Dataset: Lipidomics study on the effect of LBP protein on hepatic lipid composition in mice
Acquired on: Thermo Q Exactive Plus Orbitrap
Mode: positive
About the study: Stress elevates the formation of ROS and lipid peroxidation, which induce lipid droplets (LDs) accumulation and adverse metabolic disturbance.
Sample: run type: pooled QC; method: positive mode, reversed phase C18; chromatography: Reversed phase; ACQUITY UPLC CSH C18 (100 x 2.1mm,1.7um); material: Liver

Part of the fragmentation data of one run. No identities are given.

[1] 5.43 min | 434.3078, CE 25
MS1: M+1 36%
M/Z	Abundance
434.3071	100
216.1395	27
419.2787	11
378.2445	8
90.9774	2
220.9362	2
271.3378	2
420.4319	2

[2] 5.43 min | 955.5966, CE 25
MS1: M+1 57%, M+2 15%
M/Z	Abundance
955.5945	100
238.8886	1
677.4115	1
730.6396	1
465.5624	1
705.1012	1
420.1849	1
836.7325	1
903.5239	1
518.4749	1
922.2820	1
268.1090	1
590.7908	1
98.8813	1

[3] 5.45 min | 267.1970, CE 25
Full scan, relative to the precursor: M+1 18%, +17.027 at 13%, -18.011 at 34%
M/Z	Abundance
267.1961	100
249.1861	85
95.0866	28
221.1917	27
109.1022	19
203.1807	19
81.0710	18
239.2020	18
121.1022	18
151.1129	16
137.0970	15
147.1176	15
133.1021	14
231.1756	14
135.1178	14
107.0868	14
249.1535	13
93.0708	13

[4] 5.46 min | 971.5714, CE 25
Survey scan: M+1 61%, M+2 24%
M/Z	Abundance
971.5684	100
337.2732	5
107.9492	4
160.8241	3
248.9946	3

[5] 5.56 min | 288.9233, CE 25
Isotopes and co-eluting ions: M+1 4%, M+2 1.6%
M/Z	Abundance
90.9776	100
220.9355	54

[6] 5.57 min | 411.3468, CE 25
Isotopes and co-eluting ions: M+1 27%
M/Z	Abundance
411.3471	100
333.1081	2
168.0446	2
81.9250	2
80.9481	1

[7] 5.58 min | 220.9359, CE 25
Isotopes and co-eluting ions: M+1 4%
M/Z	Abundance
90.9776	100
203.1076	3
203.1804	3
175.1136	2

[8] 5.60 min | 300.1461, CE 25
M/Z	Abundance
300.1457	100
265.1800	3
110.9315	3
89.0608	3
216.9502	3
234.9606	3
282.2797	2
265.2165	2
133.0865	2
283.1872	2
153.8632	2
276.9518	2
178.0709	2
175.2067	2
169.9862	2
171.2109	2

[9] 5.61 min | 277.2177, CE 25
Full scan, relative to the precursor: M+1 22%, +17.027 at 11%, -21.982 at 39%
M/Z	Abundance
277.2168	100
231.2126	21
259.2072	16
133.1024	15
249.2236	11
95.0866	10
147.1179	9
121.1018	9
248.9400	9
81.0710	9
135.1180	9
137.0973	8
119.0867	8
93.0709	7
107.0863	7
217.1965	6
79.0552	6
179.1449	6

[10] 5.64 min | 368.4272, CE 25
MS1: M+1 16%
M/Z	Abundance
368.4268	100
227.0935	3
169.9863	2

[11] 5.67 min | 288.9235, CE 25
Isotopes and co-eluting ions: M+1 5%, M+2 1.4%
M/Z	Abundance
90.9776	100
220.9355	55

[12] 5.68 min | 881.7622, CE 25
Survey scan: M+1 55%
M/Z	Abundance
881.7602	100
184.0748	13
599.5038	10
580.5414	9
579.5395	8
625.5189	6
577.5200	6
608.5751	4
97.9706	3
